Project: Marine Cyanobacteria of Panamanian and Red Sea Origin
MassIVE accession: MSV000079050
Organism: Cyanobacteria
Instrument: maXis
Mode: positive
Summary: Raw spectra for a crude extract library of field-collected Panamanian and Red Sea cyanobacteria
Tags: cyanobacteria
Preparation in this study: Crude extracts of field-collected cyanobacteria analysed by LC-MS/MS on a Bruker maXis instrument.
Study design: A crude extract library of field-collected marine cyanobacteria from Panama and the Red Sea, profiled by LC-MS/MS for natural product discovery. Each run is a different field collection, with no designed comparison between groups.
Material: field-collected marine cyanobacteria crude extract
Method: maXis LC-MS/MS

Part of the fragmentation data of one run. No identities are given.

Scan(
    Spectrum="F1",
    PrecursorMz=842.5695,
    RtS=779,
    ions={
    272.1706: 60,
    300.1612: 139,
    318.1716: 125,
    328.1563: 79,
    346.1649: 179,
    347.1670: 70,
    364.1763: 94,
    670.4328: 53,
    782.5510: 177,
    842.5773: 999
}
)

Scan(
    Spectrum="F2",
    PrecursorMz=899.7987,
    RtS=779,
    ions={
    461.3981: 999,
    462.4015: 382,
    463.4069: 66,
    503.2453: 77,
    537.2499: 116,
    538.2574: 184,
    565.2460: 158,
    566.2532: 70,
    607.2554: 85,
    625.2690: 265
}
)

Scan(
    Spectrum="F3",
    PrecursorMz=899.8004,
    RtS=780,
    ions={
    461.3962: 544,
    503.2441: 262,
    537.2487: 350,
    538.2577: 753,
    565.2433: 620,
    566.2482: 281,
    607.2559: 285,
    625.2629: 999,
    626.2694: 288,
    885.5516: 240
}
)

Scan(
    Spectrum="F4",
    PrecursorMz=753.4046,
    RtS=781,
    ions={
    653.3349: 67,
    693.3441: 131,
    709.3798: 999,
    710.3834: 685,
    711.3769: 859,
    712.3832: 368,
    713.3813: 163,
    749.5112: 154,
    750.5207: 105,
    751.4453: 82
}
)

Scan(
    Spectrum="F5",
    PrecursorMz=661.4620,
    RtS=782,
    ions={
    179.0698: 49,
    207.0657: 52,
    225.0753: 189,
    437.2142: 45,
    489.3174: 75,
    549.3372: 75,
    550.3394: 42,
    601.4422: 55,
    658.4997: 61,
    661.4644: 999
}
)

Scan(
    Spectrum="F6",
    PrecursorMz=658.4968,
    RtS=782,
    ions={
    179.0703: 214,
    207.0651: 423,
    225.0756: 999,
    377.1918: 267,
    437.2124: 215,
    489.3182: 362,
    549.3386: 563,
    601.4416: 313,
    656.4869: 231,
    658.4992: 583
}
)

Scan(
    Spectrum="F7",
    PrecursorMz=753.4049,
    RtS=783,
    ions={
    302.1345: 92,
    320.1490: 175,
    696.5090: 121,
    709.3787: 999,
    710.3830: 602,
    711.3781: 761,
    712.3795: 399,
    713.3841: 129,
    749.5347: 120,
    750.5391: 118
}
)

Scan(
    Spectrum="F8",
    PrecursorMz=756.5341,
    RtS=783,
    ions={
    118.1223: 118,
    302.1431: 123,
    320.1493: 376,
    584.3888: 163,
    644.4156: 101,
    696.5206: 158,
    711.3710: 119,
    712.3811: 179,
    713.3835: 97,
    756.5369: 999
}
)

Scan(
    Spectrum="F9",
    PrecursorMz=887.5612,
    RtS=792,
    ions={
    547.2357: 547,
    548.2390: 363,
    549.2499: 687,
    591.2617: 820,
    607.2548: 768,
    608.2637: 566,
    609.2708: 945,
    610.2770: 556,
    885.5565: 921,
    887.5694: 999
}
)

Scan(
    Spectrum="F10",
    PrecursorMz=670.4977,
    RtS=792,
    ions={
    192.1104: 61,
    316.1213: 54,
    334.1315: 72,
    446.2519: 222,
    447.2512: 107,
    558.3784: 292,
    559.3820: 98,
    629.3768: 68,
    667.6777: 86,
    670.5026: 999
}
)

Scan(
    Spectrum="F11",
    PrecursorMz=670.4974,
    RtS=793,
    ions={
    239.0914: 72,
    316.1181: 80,
    334.1152: 71,
    446.2542: 165,
    558.3774: 514,
    559.3858: 149,
    667.5320: 67,
    668.5791: 92,
    668.6508: 71,
    670.5044: 999
}
)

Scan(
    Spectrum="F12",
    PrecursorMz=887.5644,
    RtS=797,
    ions={
    531.2410: 271,
    532.2454: 106,
    549.2513: 201,
    559.2361: 256,
    591.2642: 999,
    592.2663: 449,
    608.2661: 232,
    609.2736: 512,
    610.2762: 201,
    887.5728: 731
}
)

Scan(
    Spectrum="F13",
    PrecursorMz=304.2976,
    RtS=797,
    ions={
    91.0543: 50,
    212.2376: 105,
    213.2424: 72,
    304.3009: 999
}
)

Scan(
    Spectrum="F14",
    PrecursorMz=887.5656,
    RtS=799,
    ions={
    531.2413: 316,
    532.2432: 119,
    549.2499: 189,
    559.2358: 224,
    591.2638: 999,
    592.2662: 464,
    608.2645: 189,
    609.2729: 530,
    610.2756: 181,
    887.5720: 944
}
)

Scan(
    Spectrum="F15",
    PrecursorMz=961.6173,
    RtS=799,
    ions={
    303.1284: 107,
    321.1364: 104,
    321.1925: 96,
    349.1242: 169,
    406.1901: 148,
    901.5967: 135,
    957.6545: 212,
    958.6614: 741,
    959.6684: 792,
    961.6195: 999
}
)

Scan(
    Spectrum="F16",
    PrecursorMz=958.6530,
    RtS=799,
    ions={
    285.1135: 283,
    303.1266: 166,
    324.1599: 148,
    349.1274: 367,
    360.1825: 140,
    367.1313: 157,
    405.1812: 147,
    900.6613: 157,
    956.6357: 403,
    958.6581: 999
}
)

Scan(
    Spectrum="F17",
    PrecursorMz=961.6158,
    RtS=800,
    ions={
    331.1195: 253,
    349.1252: 424,
    367.1308: 199,
    406.1856: 161,
    898.6306: 186,
    901.5988: 195,
    957.6482: 220,
    958.6548: 665,
    959.6606: 627,
    961.6198: 999
}
)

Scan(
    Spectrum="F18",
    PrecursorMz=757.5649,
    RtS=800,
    ions={
    300.0615: 74,
    433.2660: 90,
    515.3772: 171,
    517.3889: 81,
    544.3493: 78,
    645.4374: 301,
    646.4449: 75,
    755.5511: 87,
    755.6503: 82,
    757.5662: 999
}
)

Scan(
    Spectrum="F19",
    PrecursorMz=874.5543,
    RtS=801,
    ions={
    533.2490: 280,
    534.2476: 284,
    592.2643: 709,
    593.2712: 964,
    594.2648: 361,
    595.2600: 447,
    870.5555: 386,
    871.5676: 999,
    872.5856: 574,
    874.5559: 376
}
)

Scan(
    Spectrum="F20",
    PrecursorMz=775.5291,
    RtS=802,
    ions={
    663.4130: 77,
    664.4225: 98,
    665.4103: 73,
    715.5031: 78,
    719.4539: 97,
    720.4591: 84,
    772.5605: 98,
    773.4127: 65,
    773.5697: 151,
    775.5316: 999
}
)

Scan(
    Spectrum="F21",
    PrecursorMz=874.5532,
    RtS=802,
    ions={
    533.2574: 235,
    535.2320: 256,
    592.2647: 395,
    593.2751: 540,
    594.2791: 322,
    595.2545: 331,
    870.5700: 595,
    871.5729: 999,
    872.5835: 427,
    874.5648: 298
}
)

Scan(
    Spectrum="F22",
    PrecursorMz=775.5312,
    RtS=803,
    ions={
    108.0816: 69,
    222.0846: 97,
    267.0840: 113,
    283.0775: 87,
    379.2256: 67,
    663.4048: 197,
    664.4152: 107,
    716.5160: 77,
    773.0365: 108,
    775.5395: 999
}
)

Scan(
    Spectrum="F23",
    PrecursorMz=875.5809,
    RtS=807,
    ions={
    305.1030: 146,
    323.1130: 449,
    362.1610: 135,
    593.2769: 177,
    594.2721: 125,
    815.5630: 223,
    871.5648: 165,
    872.6148: 485,
    873.6302: 369,
    875.5835: 999
}
)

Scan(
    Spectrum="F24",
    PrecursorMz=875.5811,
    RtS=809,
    ions={
    259.0958: 160,
    287.0914: 107,
    305.1025: 273,
    323.1120: 394,
    593.2753: 163,
    594.2799: 116,
    815.5635: 148,
    872.6219: 437,
    873.6249: 227,
    875.5832: 999
}
)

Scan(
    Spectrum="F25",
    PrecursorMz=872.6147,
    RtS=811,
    ions={
    259.0957: 279,
    277.1067: 291,
    305.1017: 375,
    323.1128: 799,
    533.2524: 369,
    592.2709: 226,
    593.2725: 394,
    594.2768: 200,
    815.5661: 286,
    872.6205: 999
}
)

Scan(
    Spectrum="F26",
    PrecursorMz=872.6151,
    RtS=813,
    ions={
    259.0999: 184,
    305.0993: 339,
    323.1142: 666,
    533.2539: 222,
    592.2711: 269,
    593.2767: 458,
    594.2753: 283,
    760.4891: 253,
    870.6031: 234,
    872.6204: 999
}
)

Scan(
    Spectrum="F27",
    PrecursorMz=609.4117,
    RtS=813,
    ions={
    311.2955: 34,
    369.2088: 42,
    401.9984: 56,
    441.2220: 36,
    607.4186: 74,
    607.5115: 74,
    609.4158: 999
}
)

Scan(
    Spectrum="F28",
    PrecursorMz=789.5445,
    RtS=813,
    ions={
    279.0845: 73,
    321.9776: 66,
    674.4471: 70,
    675.4565: 69,
    677.4149: 181,
    678.4425: 86,
    785.5388: 74,
    786.5812: 203,
    787.5924: 205,
    789.5482: 999
}
)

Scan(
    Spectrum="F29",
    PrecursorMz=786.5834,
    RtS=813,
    ions={
    206.9893: 145,
    236.1032: 162,
    279.0865: 491,
    565.2924: 160,
    617.4208: 165,
    677.4275: 999,
    678.4193: 150,
    678.4553: 284,
    784.5691: 431,
    786.5888: 779
}
)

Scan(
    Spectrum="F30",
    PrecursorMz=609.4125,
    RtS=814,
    ions={
    261.1404: 28,
    311.2952: 24,
    369.2009: 23,
    441.2259: 89,
    534.6544: 24,
    603.8552: 17,
    606.4170: 32,
    606.5975: 19,
    607.6279: 25,
    609.4155: 999
}
)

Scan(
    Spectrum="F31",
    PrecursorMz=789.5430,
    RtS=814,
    ions={
    279.0897: 60,
    280.0892: 61,
    297.0996: 89,
    617.4124: 62,
    618.4054: 60,
    677.4250: 154,
    678.4207: 82,
    786.5818: 157,
    787.5904: 268,
    789.5469: 999
}
)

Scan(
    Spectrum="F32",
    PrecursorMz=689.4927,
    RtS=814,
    ions={
    353.1296: 85,
    453.1412: 71,
    465.2423: 105,
    469.7338: 71,
    490.3654: 71,
    577.3697: 290,
    578.3677: 263,
    686.4900: 77,
    687.5239: 120,
    689.4974: 999
}
)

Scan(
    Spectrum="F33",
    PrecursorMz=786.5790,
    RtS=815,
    ions={
    235.0932: 424,
    279.0860: 188,
    297.0960: 210,
    674.4563: 275,
    675.4617: 179,
    677.4232: 342,
    729.5237: 337,
    730.5362: 244,
    784.5727: 160,
    786.5860: 999
}
)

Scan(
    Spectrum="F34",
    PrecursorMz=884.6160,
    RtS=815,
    ions={
    549.2476: 45,
    591.2609: 999,
    592.2645: 424,
    593.2686: 70,
    608.2640: 129,
    609.2709: 540,
    610.2740: 165,
    869.5536: 94,
    870.5603: 53,
    884.6182: 42
}
)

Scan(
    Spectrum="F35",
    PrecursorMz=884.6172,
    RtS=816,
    ions={
    531.2377: 255,
    549.2475: 173,
    559.2319: 203,
    591.2603: 999,
    592.2624: 339,
    608.2606: 205,
    609.2679: 478,
    610.2712: 153,
    869.5578: 86,
    884.6202: 101
}
)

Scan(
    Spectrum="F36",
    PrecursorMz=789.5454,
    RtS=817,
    ions={
    235.0989: 54,
    279.0876: 314,
    297.0979: 71,
    617.4022: 114,
    618.4036: 58,
    677.4219: 114,
    729.5288: 194,
    730.5309: 76,
    786.5901: 79,
    789.5508: 999
}
)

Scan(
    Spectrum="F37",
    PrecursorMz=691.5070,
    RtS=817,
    ions={
    279.2430: 34,
    467.2603: 37,
    577.3652: 93,
    579.3811: 150,
    580.3948: 81,
    633.4048: 42,
    688.5422: 50,
    689.5014: 236,
    689.6237: 43,
    691.5163: 999
}
)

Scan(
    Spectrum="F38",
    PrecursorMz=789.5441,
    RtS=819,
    ions={
    207.1044: 65,
    279.0881: 383,
    297.0978: 90,
    617.4018: 135,
    677.4258: 99,
    729.5287: 252,
    730.5309: 93,
    786.5842: 90,
    787.5900: 82,
    789.5508: 999
}
)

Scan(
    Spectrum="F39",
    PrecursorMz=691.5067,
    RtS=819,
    ions={
    355.1322: 31,
    465.2437: 38,
    467.2665: 61,
    577.3706: 86,
    578.3630: 40,
    579.3869: 158,
    580.3964: 63,
    581.3915: 30,
    689.5032: 188,
    691.5125: 999
}
)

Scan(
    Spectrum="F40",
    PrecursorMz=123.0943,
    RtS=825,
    ions={
    106.0645: 778,
    107.0714: 999,
    121.0910: 116
}
)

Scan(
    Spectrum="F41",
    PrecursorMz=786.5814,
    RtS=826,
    ions={
    205.0894: 128,
    215.0670: 129,
    233.0819: 275,
    251.0921: 167,
    261.0802: 230,
    279.0849: 999,
    280.0909: 166,
    297.0963: 503,
    617.4038: 185,
    729.5255: 175
}
)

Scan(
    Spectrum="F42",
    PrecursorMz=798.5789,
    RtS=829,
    ions={
    235.2137: 66,
    556.3281: 70,
    574.3354: 61,
    686.4553: 141,
    687.4630: 52,
    688.4656: 82,
    794.6780: 73,
    795.6562: 63,
    796.6475: 71,
    798.5864: 999
}
)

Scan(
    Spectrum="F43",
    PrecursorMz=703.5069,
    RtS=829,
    ions={
    388.1979: 46,
    461.2577: 38,
    479.2629: 103,
    480.2643: 33,
    591.3859: 243,
    592.3989: 40,
    701.4158: 38,
    701.4991: 47,
    701.5767: 88,
    703.5126: 999
}
)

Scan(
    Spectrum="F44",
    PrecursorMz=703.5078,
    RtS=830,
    ions={
    461.2472: 34,
    479.2569: 91,
    480.2626: 32,
    518.3171: 20,
    535.3139: 18,
    591.3826: 215,
    592.3906: 85,
    593.3915: 23,
    701.5400: 28,
    703.5104: 999
}
)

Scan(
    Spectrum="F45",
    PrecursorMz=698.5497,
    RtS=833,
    ions={
    163.0744: 207,
    253.0684: 134,
    309.1318: 138,
    327.1431: 160,
    367.1272: 187,
    439.2646: 190,
    461.2393: 127,
    479.2537: 466,
    551.3847: 127,
    591.3802: 999
}
)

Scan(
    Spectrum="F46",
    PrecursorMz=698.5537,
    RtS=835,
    ions={
    181.0504: 114,
    207.0654: 125,
    253.0701: 214,
    327.1423: 170,
    383.2028: 116,
    439.2705: 293,
    461.2561: 132,
    479.2611: 541,
    591.3873: 999,
    681.5341: 104
}
)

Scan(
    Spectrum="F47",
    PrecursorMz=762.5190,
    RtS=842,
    ions={
    102.1260: 110,
    495.2656: 561,
    496.2672: 195,
    551.3301: 398,
    552.3333: 228,
    607.3918: 243,
    663.4519: 999,
    664.4569: 613,
    665.4543: 122,
    725.3696: 280
}
)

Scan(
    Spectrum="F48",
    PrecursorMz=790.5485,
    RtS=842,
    ions={
    124.0889: 106,
    128.1065: 999,
    128.1425: 43,
    129.1111: 97,
    130.1586: 143,
    495.2690: 50,
    663.4517: 52,
    664.4559: 56
}
)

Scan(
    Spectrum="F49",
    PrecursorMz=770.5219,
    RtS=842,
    ions={
    93.0576: 84,
    108.0805: 999,
    109.0772: 235,
    191.0914: 87,
    664.4596: 93,
    725.3710: 107,
    726.3819: 122,
    727.3787: 242,
    728.3821: 142,
    730.3928: 118
}
)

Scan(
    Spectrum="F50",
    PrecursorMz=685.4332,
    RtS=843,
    ions={
    664.4617: 6,
    685.4376: 999
}
)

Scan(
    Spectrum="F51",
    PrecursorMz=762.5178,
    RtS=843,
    ions={
    102.1274: 209,
    439.2022: 219,
    495.2683: 515,
    551.3273: 413,
    552.3281: 163,
    607.3839: 185,
    663.4535: 999,
    664.4528: 407,
    665.4601: 145,
    725.3711: 214
}
)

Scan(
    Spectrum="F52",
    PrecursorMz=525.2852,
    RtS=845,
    ions={
    172.0675: 83,
    509.2603: 53,
    522.5966: 111,
    523.2674: 213,
    523.3970: 53,
    523.5995: 160,
    525.2857: 999
}
)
